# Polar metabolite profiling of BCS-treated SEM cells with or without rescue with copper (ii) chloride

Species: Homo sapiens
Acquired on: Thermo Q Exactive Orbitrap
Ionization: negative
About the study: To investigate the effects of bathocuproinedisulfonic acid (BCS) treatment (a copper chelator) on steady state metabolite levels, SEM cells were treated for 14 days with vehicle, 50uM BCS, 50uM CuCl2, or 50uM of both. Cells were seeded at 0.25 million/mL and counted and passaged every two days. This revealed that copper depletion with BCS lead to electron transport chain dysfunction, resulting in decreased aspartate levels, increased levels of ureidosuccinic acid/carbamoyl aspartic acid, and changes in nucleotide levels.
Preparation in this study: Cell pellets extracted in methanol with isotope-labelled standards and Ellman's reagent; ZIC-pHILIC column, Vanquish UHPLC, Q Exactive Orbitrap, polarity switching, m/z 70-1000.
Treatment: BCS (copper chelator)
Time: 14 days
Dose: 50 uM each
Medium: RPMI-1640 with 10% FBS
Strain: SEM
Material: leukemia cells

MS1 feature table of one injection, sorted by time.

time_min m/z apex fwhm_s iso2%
12.44 226.018 1.9e5 20 -
12.44 197.970 1.7e5 11 -
12.44 139.994 1.7e5 15 -
12.44 253.035 1.7e5 13 -
12.44 297.912 1.5e5 18 -
12.44 307.031 1.5e5 32 -
12.44 197.958 1.4e5 20 -
12.44 107.991 1.4e5 6 -
12.44 137.036 1.2e5 240 -
12.44 270.939 1.2e5 3 -
12.44 277.959 9.8e4 3 -
12.46 110.991 7.1e5 14 -
12.46 151.994 4.2e5 15 -
12.46 158.127 1.6e5 273 -
12.46 167.989 1.1e5 15 -
12.49 106.996 1.8e6 9 -
12.49 197.996 1.1e6 15 91
12.49 227.020 4.4e5 17 -
12.49 259.961 2.0e5 15 -
12.49 418.963 1.9e5 9 -
12.49 135.986 1.8e5 15 -
12.49 288.917 1.2e5 27 -
12.49 297.025 1.2e5 18 -
12.49 168.082 9.9e4 37 -
12.51 460.900 8.9e5 30 9
12.51 213.982 6.5e5 18 -
12.51 197.915 3.8e5 8 -
12.51 239.020 3.5e5 12 -
12.51 369.000 2.7e5 14 -
12.51 481.977 2.7e5 14 -
12.51 98.490 1.2e5 6 -
12.51 377.036 1.1e5 28 -
12.51 199.346 1.1e5 15 -
12.51 112.985 1.1e5 6 -
12.51 196.640 1.0e5 14 -
12.51 154.047 1.0e5 18 -
12.51 503.946 1.0e5 15 -
12.54 459.906 2.3e5 32 -
12.54 185.003 2.0e5 15 -
12.54 251.470 1.3e5 14 -
